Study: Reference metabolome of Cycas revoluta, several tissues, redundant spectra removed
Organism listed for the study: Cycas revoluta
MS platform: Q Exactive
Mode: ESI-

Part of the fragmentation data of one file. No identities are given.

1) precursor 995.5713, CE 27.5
78.9590	36
152.9960	63
171.0065	20
245.0433	72
253.2176	27
481.2578	100

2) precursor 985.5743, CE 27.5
71.0137	4
153.1286	5
181.1235	4
247.2070	6
277.2174	9
291.1969	34
309.2076	100
397.1355	11

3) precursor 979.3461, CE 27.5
117.0346	9
161.0244	5
163.0402	4
283.0614	58
311.0566	100
323.0567	6
341.0670	15
593.1523	64

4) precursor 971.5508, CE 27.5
78.9590	42
96.9697	7
152.9959	100
433.2364	31

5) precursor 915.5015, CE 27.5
78.9590	36
152.9959	70
171.0065	19
245.0432	66
253.2174	26
481.2575	100

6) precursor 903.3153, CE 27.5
89.0244	4
119.0503	100
163.0403	69
179.0713	11
325.0936	7
415.1611	6
577.2145	10

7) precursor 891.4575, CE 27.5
99.9258	9
116.9285	100

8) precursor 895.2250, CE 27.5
117.0343	21
146.0376	23
150.0323	16
151.0400	13
159.0450	11
164.0479	15
223.0405	10
241.0511	12
387.0510	22
401.0672	27
523.1051	17
553.1165	12
715.1474	100
895.2254	15

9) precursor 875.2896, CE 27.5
85.0295	9
127.0401	4
191.0563	100

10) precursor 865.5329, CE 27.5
71.0138	4
163.1130	4
165.1287	6
247.2075	9
253.0928	14
277.2174	94
291.1970	100
309.2075	84

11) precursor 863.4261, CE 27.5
99.9259	8
116.9286	100

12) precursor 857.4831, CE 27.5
61.9882	26
72.8950	17
209.1186	58
272.1638	18
277.2175	76
307.1910	100
325.2028	29
342.3407	16
535.6079	16
543.2789	28
642.8844	17
803.4959	35
857.4781	26

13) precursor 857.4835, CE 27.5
61.9885	8
96.9480	7
161.0190	8
209.1180	16
235.0823	9
253.0925	11
277.2181	100
301.8989	8
307.1912	14
325.2016	9
660.5546	9
734.4272	10
803.4969	53
857.4860	16

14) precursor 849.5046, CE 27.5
71.0137	4
78.9859	4
79.9573	16
80.9651	81
92.1003	3
94.9807	22
148.9912	12
152.9862	9
164.9865	16
206.9969	4
225.0079	32
849.5051	100

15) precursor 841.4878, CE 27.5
61.9883	46
79.0778	19
80.1029	18
83.0499	18
92.1071	29
277.2175	79
291.1983	40
309.2068	100
670.3384	26
841.4831	41

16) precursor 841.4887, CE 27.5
101.0302	16
157.1385	16
175.9553	16
181.0671	15
196.8957	19
197.0979	16
233.0809	17
253.2170	19
277.2180	57
291.1954	23
309.2070	100
805.5116	60

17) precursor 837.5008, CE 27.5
59.0138	7
219.1761	7
235.0825	4
253.0936	9
263.1653	26
277.2174	100
281.1759	20

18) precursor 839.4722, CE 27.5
132.1253	97
249.1327	100
265.8549	99
554.0319	88
786.3855	94

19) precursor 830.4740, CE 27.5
99.9258	7
116.9286	100

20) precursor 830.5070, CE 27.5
82.9542	30
84.0091	100
249.1857	24
277.2169	45

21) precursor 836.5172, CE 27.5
61.9884	100

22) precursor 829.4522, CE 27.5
116.9286	12
130.1093	6
165.8596	6
235.0826	9
253.0939	11
261.1503	9
277.2178	100
279.1605	35
297.1715	7
416.7972	7
547.6454	6
550.8425	9
775.4669	27
829.4458	41

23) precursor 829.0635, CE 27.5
59.0138	95
157.0359	7
159.0149	17
201.0257	100
202.0273	17
203.0233	13
301.0272	5
343.0374	31
344.0383	9
345.0362	15

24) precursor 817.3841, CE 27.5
59.0138	100
141.0170	33
277.2178	10
397.1352	11
437.1293	5

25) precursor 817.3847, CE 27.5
59.0138	100
141.0170	32
277.2172	7
397.1351	9
697.3337	5

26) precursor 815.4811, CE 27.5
59.0138	5
83.0504	5
116.9285	12
209.1186	100
227.1292	10
253.0930	8
277.2174	90

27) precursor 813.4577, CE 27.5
61.9883	100
116.9288	90
249.1859	36
291.1993	39
309.2064	41
317.2909	26
320.9774	26
406.4288	29
457.4983	29
588.4655	22
787.6358	33
796.5760	37

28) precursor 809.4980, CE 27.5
141.1561	97
257.0002	85
331.2516	99
647.4703	100

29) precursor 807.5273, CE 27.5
59.0138	27
92.1013	9
251.2018	75
277.2170	100

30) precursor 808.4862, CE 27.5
61.9883	100

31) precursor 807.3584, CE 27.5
421.1642	100

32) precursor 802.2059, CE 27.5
59.0138	14
61.9883	37
117.0346	20
161.0246	7
269.0451	18
281.0457	12
291.0668	11
293.0452	12
306.0527	11
307.0615	17
323.0567	10
335.0564	100
575.1415	23
739.2099	45

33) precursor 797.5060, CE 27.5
163.1126	6
249.2223	6
293.2126	90
309.2070	9
310.2107	9
311.2231	100

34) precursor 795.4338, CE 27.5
99.9259	8
116.9286	100

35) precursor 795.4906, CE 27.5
247.2071	4
291.1969	35
309.2076	100

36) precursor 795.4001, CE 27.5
59.0138	100
141.0171	30
255.2335	9
397.1350	7

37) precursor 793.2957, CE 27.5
99.9259	8
116.9286	100

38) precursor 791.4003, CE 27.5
61.9883	9
67.0327	5
78.9588	7
152.9953	6
209.1187	100
227.1285	10
300.0212	6
309.2069	39
321.2910	7
527.2824	10
737.4118	9
755.4312	9
791.4038	28

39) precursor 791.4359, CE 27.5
59.0141	37
116.9283	54
209.1189	100
651.5821	61

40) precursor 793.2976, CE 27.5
99.9258	8
116.9285	100

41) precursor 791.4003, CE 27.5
59.0140	13
61.9884	46
209.1188	100
223.0969	10
273.1539	10
291.1968	41
309.2086	96
317.2435	8
346.3514	9
370.0978	9
607.7584	9
739.3571	9
791.4001	92

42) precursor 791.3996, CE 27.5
61.9883	27
63.0583	8
78.9594	11
79.8776	10
99.9942	11
209.1185	100
227.1300	22
291.1962	13
309.2071	64
366.1817	11
510.6993	14
549.9859	13
791.4000	64

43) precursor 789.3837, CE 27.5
57.0425	43
158.8890	49
209.1182	95
225.1129	62
309.2065	77
370.3488	54
411.1597	64
512.8353	67
777.1722	71
789.3839	100

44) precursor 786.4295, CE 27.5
61.9883	100

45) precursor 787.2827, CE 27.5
65.0033	8
83.0140	5
93.0346	7
107.0140	15
119.0503	35
151.0038	50
177.0195	5
271.0615	100
787.2812	5

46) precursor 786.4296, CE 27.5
61.9883	100

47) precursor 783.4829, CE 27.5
66.3817	65
69.3027	68
70.1064	75
90.7720	75
130.0110	75
131.7160	75
177.5567	89
527.6310	100

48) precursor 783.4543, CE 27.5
59.0139	5
80.9650	5
83.0503	4
163.1129	4
209.1186	100
227.1290	11
253.0927	6
277.2177	50

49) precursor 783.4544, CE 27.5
59.0138	6
209.1186	70
227.1291	8
253.0931	7
277.2175	100

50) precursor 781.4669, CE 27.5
54.8256	80
64.3465	76
80.5436	94
82.3907	78
129.3195	82
170.2983	91
244.0031	100
345.8523	90

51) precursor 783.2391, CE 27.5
96.9601	100

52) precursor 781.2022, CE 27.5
78.9591	43
96.9696	100
439.0860	23

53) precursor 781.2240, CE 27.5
96.9601	100

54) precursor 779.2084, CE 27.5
96.9601	100

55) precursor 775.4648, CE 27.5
96.9601	100

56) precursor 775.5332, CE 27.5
61.9883	100

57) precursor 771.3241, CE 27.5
97.0659	10
121.0293	7
146.0375	5
147.0452	22
161.0607	15
175.0400	14
189.0556	7
190.0637	19
219.1027	7
220.0742	69
249.1133	100
491.1932	9
503.1938	5

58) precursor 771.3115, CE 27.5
99.9258	7
116.9286	100
116.9724	4

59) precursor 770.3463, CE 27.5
61.9883	100

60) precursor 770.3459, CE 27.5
61.9884	100

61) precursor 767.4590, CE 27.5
59.0138	17
183.1390	9
211.1342	100
253.0918	4
277.2177	46
447.2243	6

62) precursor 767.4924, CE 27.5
60.9931	20
88.9880	100
89.0243	5
239.1194	7
362.1879	9

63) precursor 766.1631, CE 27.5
61.9883	17
119.0501	36
145.0293	6
151.0038	18
201.0556	7
241.0507	13
243.0661	6
269.0455	31
270.0537	13
389.1024	19
395.0775	13
497.1243	10
541.1147	100
703.1712	18

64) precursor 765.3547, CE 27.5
60.9931	23
88.9880	100
89.0245	6
291.1964	4

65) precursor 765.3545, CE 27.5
60.9931	18
88.9880	100
89.0243	12

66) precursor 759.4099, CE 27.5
54.0852	4
78.9593	7
152.9964	6
209.1187	64
227.1289	11
277.2173	100
279.0769	6
315.0905	7
328.0099	6
445.8306	5
510.2481	5
527.3571	7
759.4095	18

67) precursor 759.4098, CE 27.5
61.9883	61
72.8829	7
78.9594	9
95.9273	7
152.9954	7
159.9556	7
171.1023	8
194.8638	6
209.1186	100
277.2188	61
501.5854	8
759.4186	15

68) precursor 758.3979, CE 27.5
61.9883	100

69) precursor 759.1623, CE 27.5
99.9258	10
116.9286	100

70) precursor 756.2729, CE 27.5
119.0503	100
163.0402	72
325.0931	9

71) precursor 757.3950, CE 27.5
78.9593	40
272.1797	19
277.2170	100
279.2314	30
709.5679	24

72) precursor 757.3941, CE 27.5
59.9775	37
78.9590	100
152.9960	59
229.9693	48
235.0834	48
277.2172	77
279.2336	61
301.0341	45
302.7295	48
452.6896	50
693.1412	51

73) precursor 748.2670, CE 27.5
61.9883	100
361.1660	7
362.1696	10
363.1722	7
364.1749	4

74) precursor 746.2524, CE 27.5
61.9883	100
330.1429	4

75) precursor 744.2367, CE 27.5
61.9883	100
136.0167	5
151.0402	8

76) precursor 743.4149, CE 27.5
78.9590	42
152.9958	38
183.1041	7
196.7729	8
211.8540	6
279.2326	100
296.1420	7
301.1984	8
415.2228	8
507.2733	39
535.2795	7
690.9136	8

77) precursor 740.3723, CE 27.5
61.9883	100

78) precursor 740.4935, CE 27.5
61.9883	100
680.5067	5

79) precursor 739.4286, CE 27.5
59.0138	17
71.0140	4
183.1028	52
253.0938	6
277.2176	100

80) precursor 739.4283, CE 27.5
59.0138	19
61.9883	7
78.9591	7
183.1391	9
211.1343	100
249.1861	44
277.2183	6

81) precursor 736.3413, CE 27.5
61.9883	100

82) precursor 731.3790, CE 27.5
65.0548	9
71.0139	14
78.9595	13
130.9242	9
209.1187	100
249.1860	50
251.2031	12

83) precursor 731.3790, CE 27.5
59.0139	9
83.0503	5
161.9184	5
181.0871	52
208.1070	5
253.0929	8
277.2175	100
333.2502	4
401.6881	5
462.8726	5
474.5351	6
554.0053	5
731.3732	47

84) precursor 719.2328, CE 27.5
71.0137	76
83.0142	84
97.0703	56
98.8581	65
119.0500	90
289.0742	80
310.0570	72
318.9217	66
329.1395	100
401.1396	71
414.7166	63
471.2760	65

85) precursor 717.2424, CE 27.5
59.0138	100
459.1752	4
496.1400	25
497.1434	6
510.1539	5
511.1624	15
544.1628	7
545.2936	4
567.1861	8
599.2179	38
657.2205	8
711.0089	4
717.2424	73

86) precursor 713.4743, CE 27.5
83.0505	1
92.1011	1
677.4960	3
713.4747	100

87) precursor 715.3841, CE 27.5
61.9883	79
107.9120	97
130.0649	100
341.0086	91

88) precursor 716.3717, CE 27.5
59.0137	4
61.9883	100
256.2362	4
399.1396	4

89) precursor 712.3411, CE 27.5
61.9883	100

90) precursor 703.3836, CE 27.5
78.9593	51
115.0473	60
214.0587	58
248.8159	49
255.2331	100
501.9029	60

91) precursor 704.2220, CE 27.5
59.0138	24
61.9883	100
483.1543	4
484.1544	7
557.1901	5
558.1911	10
575.1573	5
644.2289	6
